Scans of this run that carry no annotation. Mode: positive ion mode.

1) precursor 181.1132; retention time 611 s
strong (>30%): 79.0535 93.0696 95.0860 107.0844 121.1006 135.1176
medium (5-30%): 67.0556 69.0317 69.0678 77.0377 81.0686 83.0469 91.0530 94.0732 105.0729 106.0820 107.0453 108.0871 111.0828 117.0705 119.0838 121.0625 122.1040 125.0593 136.1164 139.0756 145.0980 163.1116

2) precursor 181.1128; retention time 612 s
strong (>30%): 79.0534 93.0695 95.0860 107.0853 121.1003 135.1158
medium (5-30%): 67.0546 69.0337 69.0701 71.0473 77.0394 81.0702 91.0538 92.0559 97.0635 105.0688 108.0867 109.0955 111.0452 111.0793 119.0844 120.0894 121.0646 123.0832 139.0727 145.0995 148.0921 163.1123

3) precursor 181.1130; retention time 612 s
strong (>30%): 79.0538 93.0695 107.0854 121.1008 135.1162
medium (5-30%): 67.0552 69.0702 77.0395 81.0702 91.0539 94.0740 95.0839 97.0622 105.0695 107.0458 108.0902 109.1000 111.0467 117.0662 119.0843 120.0943 121.0628 122.0668 125.0588 135.0803 139.0760 145.0995 163.1094

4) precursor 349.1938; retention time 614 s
strong (>30%): 171.0792 199.1113 201.1254 213.1254 255.1380 257.1190 269.1906 271.1327 313.1841 331.1902
medium (5-30%): 157.0651 185.0936 211.1138 214.1319 227.1369 229.1228 231.1002 241.1248 243.1052 245.1154 256.1428 258.1241 270.1896 295.1678 297.1816 298.1872 314.1796 332.1945

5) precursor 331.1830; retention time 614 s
strong (>30%): 145.0651 159.0773 171.0803 185.0973 199.1127 201.1235 213.1272 227.1439 255.1357 257.1153 269.1920 271.1328 313.1796
medium (5-30%): 69.0677 157.0673 158.0680 173.0976 186.1004 187.0785 187.1112 199.0745 201.0901 211.1107 214.1337 215.1079 227.1065 229.1205 258.1232

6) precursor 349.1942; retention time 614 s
strong (>30%): 213.1251 255.1375 257.1168 269.1906 271.1333 313.1791 331.1897
medium (5-30%): 171.0799 185.0956 187.0737 199.1119 201.1270 214.1296 225.1297 227.1074 227.1398 229.1224 241.1564 243.1004 245.1170 253.1259 256.1431 258.1207 270.1952 272.1364 295.1706 314.1832 332.1934

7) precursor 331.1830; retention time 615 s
strong (>30%): 145.0643 171.0799 185.0942 199.1105 201.1237 213.1275 227.1051 227.1421 229.1193 255.1387 257.1167 269.1902 271.1317 313.1785
medium (5-30%): 157.0633 159.0795 173.0948 187.1099 211.1115 214.1294 215.1424 225.1264 239.1054 243.1040 243.1328 245.1165 258.1188 272.1377

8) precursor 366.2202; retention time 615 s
strong (>30%): 269.1904 271.1338 313.1809 331.1912 349.2025
medium (5-30%): 185.0963 213.1238 227.1463 243.1013 255.1376 256.1426 257.1173 270.1910 272.1380 314.1806 332.1924 350.2017
weak (<5%): 199.1117 215.1363 229.1025 229.1365 239.1291 241.1254 245.1174 253.1212 267.1787 295.1621 315.1980

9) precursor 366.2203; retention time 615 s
strong (>30%): 269.1887 271.1344 313.1801 331.1910 349.2026
medium (5-30%): 199.1135 213.1261 227.1390 229.1239 245.1171 255.1342 257.1182 270.1928 272.1374 295.1685 314.1793 332.1930 350.2054
weak (<5%): 171.0774 185.0924 215.1334 231.0946 239.1069 241.1319 243.1054 258.1210 267.1827 351.2101

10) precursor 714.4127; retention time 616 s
strong (>30%): 331.1903 349.2005
medium (5-30%): 332.1937 350.2027 366.2258

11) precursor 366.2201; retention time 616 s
strong (>30%): 271.1327 313.1787 331.1917 349.2003
medium (5-30%): 199.1107 213.1277 227.1070 227.1453 229.0878 245.1191 255.1389 257.1187 258.1187 269.1898 270.1945 314.1840 332.1956 350.2086
weak (<5%): 171.0840 217.0863 241.1192 256.1411 272.1311 295.1801 351.2030

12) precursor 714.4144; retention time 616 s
strong (>30%): 331.1907 349.2010
medium (5-30%): 332.1950 350.2044 366.2282

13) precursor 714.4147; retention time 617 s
strong (>30%): 331.1900 349.2013
medium (5-30%): 332.1944 350.2061 366.2263

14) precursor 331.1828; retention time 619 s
strong (>30%): 145.0649 171.0805 185.0963 199.1114 201.1262 213.1265 227.1400 229.1207 255.1374 257.1178 271.1326 313.1810
medium (5-30%): 157.0637 159.0799 173.0963 187.0751 187.1097 211.1120 214.1293 215.1082 215.1390 225.1276 227.1098 241.1210 245.1167 258.1205 269.1902 272.1359

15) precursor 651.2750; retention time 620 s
strong (>30%): 303.0877 331.1910 349.2021
medium (5-30%): 304.0935 332.1916 350.2042

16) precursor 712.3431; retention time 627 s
strong (>30%): 315.1952
medium (5-30%): 297.1860 298.2339 299.3391 307.1873 316.2018 331.1787 332.2062 349.2021 367.1072 497.2500 515.1102 515.2714 516.2687

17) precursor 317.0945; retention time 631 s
strong (>30%): 197.0437
medium (5-30%): 182.0227 198.0488
weak (<5%): 136.0177 164.0159 302.0440

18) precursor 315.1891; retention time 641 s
strong (>30%): 197.0444
medium (5-30%): 147.0442 155.0838 164.0102 171.0812 182.0198
weak (<5%): 136.0132 188.0813 198.0466 297.2158

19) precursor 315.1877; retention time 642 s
strong (>30%): 197.0456
medium (5-30%): 147.0444 164.0070 182.0190 297.1808
weak (<5%): 136.0201 155.0822 157.0713 159.0790 183.1194 198.0460 211.1508 213.0954 213.1279 254.1261 255.1372 302.0416

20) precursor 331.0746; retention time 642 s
strong (>30%): 315.1932 316.0595
medium (5-30%): 69.0729 144.1091 145.0665 155.0835 159.0789 167.0295 171.0768 173.0887 185.0940 197.0438 199.1040 203.0678 213.0856 213.1339 215.0633 215.1013 227.1425 239.1334 241.1205 255.1469 257.1139 269.1905 288.0633 297.1867 313.1803 317.0585

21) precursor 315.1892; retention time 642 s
strong (>30%): 197.0446
medium (5-30%): 71.0476 143.0886 147.0420 169.1032 171.0814 182.0190 255.1290 297.1854 302.0411
weak (<5%): 91.0496 98.0369 129.0650 132.0517 136.0151 155.0864 157.0601 164.0127 183.1210 229.1264 239.1350 241.1281 242.1282

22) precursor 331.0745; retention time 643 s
strong (>30%): 316.0598
medium (5-30%): 81.0675 145.0616 157.0663 159.0815 171.0790 183.1121 185.0996 187.0781 197.0402 213.1279 239.1063 257.1181 269.2005 288.0578 297.1839 301.0701 313.1786 315.1919 317.0622
weak (<5%): 69.0697 95.0842 173.0972 189.0500 201.0506 203.0682 212.1335 255.1416

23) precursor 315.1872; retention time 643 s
strong (>30%): 197.0462
medium (5-30%): 129.0681 136.0250 142.0740 143.0859 147.0430 159.0807 164.0103 169.0921 171.0814 173.0929 182.0221 198.0422 209.1246 211.1504 213.1220 214.1294 227.1312 255.1324 269.1853 271.1744 297.1766
weak (<5%): 69.0674 161.0575 188.0798 239.1992 241.1185 302.0692

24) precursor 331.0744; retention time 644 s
strong (>30%): 316.0580
medium (5-30%): 69.0688 159.0784 173.0996 187.0742 199.1104 213.1284 227.1441 257.1165 269.1905 288.0652 297.1811 313.1780 314.1884 315.1949 317.0635
weak (<5%): 131.0480 145.0644 171.0835 177.0520 187.1103 201.0897 203.0675 211.1085 239.1068 255.1349 301.0573 318.0559

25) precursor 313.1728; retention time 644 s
strong (>30%): 213.1264 269.1901
medium (5-30%): 71.0497 83.0849 109.1015 129.0684 131.0456 131.0882 143.0862 157.0638 158.0701 159.0432 159.0753 169.0720 171.0827 173.0978 175.0748 183.0807 185.1047 185.1355 187.0793 188.0800 197.0932 199.1107 211.1149 214.1378 227.1452 255.1352

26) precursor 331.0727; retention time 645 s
strong (>30%): 213.1270 269.1933 313.1802 316.0580
medium (5-30%): 81.0687 129.0656 131.0840 157.0666 159.0847 171.0756 173.0990 185.0972 187.0738 195.1177 199.1117 214.1294 226.1291 227.1413 239.1398 241.1214 257.1156 270.1918 288.0620 295.1703 301.0616 314.1782 315.1945 317.0622

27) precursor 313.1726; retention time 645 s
strong (>30%): 213.1277 269.1914
medium (5-30%): 129.0693 131.0494 131.0848 131.1346 143.0872 145.0649 145.1045 157.0653 158.0726 159.0417 159.0788 169.0956 171.0800 171.1139 173.0956 185.0943 187.0745 187.1076 197.0969 199.1128 201.0902 211.1105 214.1335 225.1322 227.1443 267.1707

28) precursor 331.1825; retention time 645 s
strong (>30%): 213.1278 269.1906 313.1815 316.0582 331.1853
medium (5-30%): 129.0675 131.0817 145.0661 159.0809 171.0848 173.0954 185.0958 187.0757 187.1100 199.1124 214.1315 227.1425 257.1185 270.1907 288.0601 314.1831 315.2034 317.0675
weak (<5%): 109.0988 157.0646 211.1132 215.1011 226.1313

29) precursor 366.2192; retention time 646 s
strong (>30%): 269.1889 313.1800 331.1899
medium (5-30%): 213.1259 270.1902 314.1831 332.1952

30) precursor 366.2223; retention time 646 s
strong (>30%): 269.1885 313.1808 331.1906
medium (5-30%): 213.1260 270.1931 314.1805 332.1914
weak (<5%): 199.1083 214.1313 315.1862

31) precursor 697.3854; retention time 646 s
strong (>30%): 313.1793 331.1907
medium (5-30%): 314.1849 332.1974 349.1943
weak (<5%): 315.1817 333.1930

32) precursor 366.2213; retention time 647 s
strong (>30%): 269.1896 313.1806 331.1901
medium (5-30%): 213.1311 270.1963 314.1855 332.1909
weak (<5%): 159.0798 173.0906 187.0751 199.1070 315.1800

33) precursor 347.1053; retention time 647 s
strong (>30%): 197.0432
medium (5-30%): 177.0559 182.0207 198.0500
weak (<5%): 145.0253 231.1740 313.1737 329.1611

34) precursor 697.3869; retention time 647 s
strong (>30%): 313.1826 331.1902
medium (5-30%): 314.1892 349.2012
weak (<5%): 210.8622 218.0786 315.1800 332.1913 332.2632 578.3026 650.2643

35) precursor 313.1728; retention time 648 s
strong (>30%): 213.1276 254.0588 269.1904 282.0532 300.0632
medium (5-30%): 69.0690 109.1011 129.0696 131.0479 131.0870 145.0623 145.0954 157.0691 159.0488 159.0786 171.0802 173.0968 185.0935 187.0746 199.1080 211.1113 214.1319 226.1307 227.1413 267.1700 270.1901 295.1580 301.0686

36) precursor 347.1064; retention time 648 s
strong (>30%): 197.0449
medium (5-30%): 116.0702 177.0516 182.0209 198.0427 231.1733 347.1074
weak (<5%): 153.0577 164.0041 175.1119 197.1312 255.1333 271.1383 319.0754

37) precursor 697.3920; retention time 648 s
strong (>30%): 313.1788 331.1939
medium (5-30%): 180.9763 269.1990 311.1460 314.1863 332.1951 332.2321 333.1816 349.2054 543.3381

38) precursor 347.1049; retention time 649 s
strong (>30%): 116.0691 197.0448
medium (5-30%): 70.0627 145.0300 161.0938 175.1102 177.0552 182.0238 198.0473 215.0744 231.1758 232.1892 347.1075
weak (<5%): 149.1016 159.0768 164.0070 176.1130 177.1202 189.1288 213.0960 243.1086 271.1266 305.3010

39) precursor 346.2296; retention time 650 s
strong (>30%): 116.0696 175.1111 197.0447 231.1747
medium (5-30%): 70.0629 117.0705 119.0872 145.0645 149.0928 161.0975 163.1136 164.0086 177.0555 182.0233 189.1491 198.0475 232.1768
weak (<5%): 135.0897 145.0264 154.0255 162.0926 176.1160 205.0926 233.1851 237.1343 263.2189 291.1393 304.1069

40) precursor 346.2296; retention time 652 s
strong (>30%): 116.0711 175.1115 231.1729
medium (5-30%): 70.0632 161.0957 176.1127 197.0483 232.1782
weak (<5%): 70.0967 71.0829 109.1022 117.0706 149.0940 162.0956 182.0270 189.1289

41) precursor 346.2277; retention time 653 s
strong (>30%): 116.0703 175.1106 231.1759
medium (5-30%): 70.0647 117.0741 161.0962 163.1077 176.1159 189.1243 197.0426 232.1787 271.1302
weak (<5%): 69.0706 109.0978 149.1790 162.1102 177.0546 182.0344 203.0940 205.0906 329.1729

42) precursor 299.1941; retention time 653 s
strong (>30%): 147.1232 239.1386 258.0514 281.1868 282.1945 286.0493
medium (5-30%): 152.1026 167.0294 225.1245

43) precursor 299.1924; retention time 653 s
strong (>30%): 239.1406 281.1888
medium (5-30%): 136.0405 167.0317 177.1256 183.0816 197.0894 197.1278 211.1122 223.1188 225.1253 238.1443 252.1429 258.0519 258.1042 281.3417 282.1880 286.0467 286.1159

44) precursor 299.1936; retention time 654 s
strong (>30%): 225.1289 239.1400 281.1911
medium (5-30%): 69.0699 133.1190 167.0358 183.0803 184.0895 193.0975 197.0960 199.1158 207.1095 209.1455 211.1155 212.1180 223.1061 227.1572 237.1256 238.1329 240.1436 251.1442 256.1584 258.0492 258.2038 263.1989 271.0643 282.1959 286.0512

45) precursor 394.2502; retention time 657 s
strong (>30%): 299.1992
medium (5-30%): 239.1411 281.1900 282.1907 300.2054
weak (<5%): 299.3455

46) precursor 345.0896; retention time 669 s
strong (>30%): 231.1729 330.0742
medium (5-30%): 70.0643 116.0709 159.0796 161.0973 162.1284 177.0550 188.1156 189.1224 232.1771 284.0773 312.0605 331.0856
weak (<5%): 203.0748 261.1099

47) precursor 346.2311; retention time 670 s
strong (>30%): 231.1753
medium (5-30%): 67.0545 70.0648 109.0991 116.0704 189.1307 205.0887 205.1184 213.0987 229.0865 232.1797 232.2213 247.1021 284.0655 312.0581 313.0510 313.1764 330.0743
weak (<5%): 152.0086 187.0807 203.1137 211.1210 243.1094 255.1226 261.1091 301.1798 313.2815 331.1787

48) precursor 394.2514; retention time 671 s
strong (>30%): 225.1255 281.1931 299.2010
medium (5-30%): 157.0637 159.0774 199.1092 211.1082 239.1430 243.1283 243.1718 253.1768 275.1311 282.2004 300.2050

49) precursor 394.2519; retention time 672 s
strong (>30%): 225.1294 281.1911
medium (5-30%): 159.0808 197.1020 213.1261 226.1329 239.1427 243.1371 253.1589 282.1931 299.2029 300.2064
weak (<5%): 81.0757 177.1146 188.1026 199.1092 211.1131 214.1330 216.1398 229.0928 240.1372 258.1443 264.1341 313.1788 317.2474

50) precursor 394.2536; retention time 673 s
strong (>30%): 225.1252 281.1907 282.1918 299.2016
medium (5-30%): 211.1120 213.1271 226.1335 239.1408 240.1445 243.1475 253.1590 300.1985
weak (<5%): 189.0882 199.1138 201.1276 212.1194 252.1444 252.1828 257.1478

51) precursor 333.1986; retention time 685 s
strong (>30%): 227.1448 269.1906 315.1996
medium (5-30%): 67.0542 91.0555 131.0894 159.0770 159.1090 171.0779 185.0997 199.1153 199.1527 209.1251 211.1114 213.1268 214.1286 217.1087 228.1479 241.1267 241.2035 257.1878 258.1275 259.2101 270.1870 287.2034 297.1869 299.1967 316.1974

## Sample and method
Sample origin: Eremophila virens
Acquired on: micrOTOF-Q II
Sample: phylogenetic clade: h14; setting: eremean; material: leaf extract
Dataset: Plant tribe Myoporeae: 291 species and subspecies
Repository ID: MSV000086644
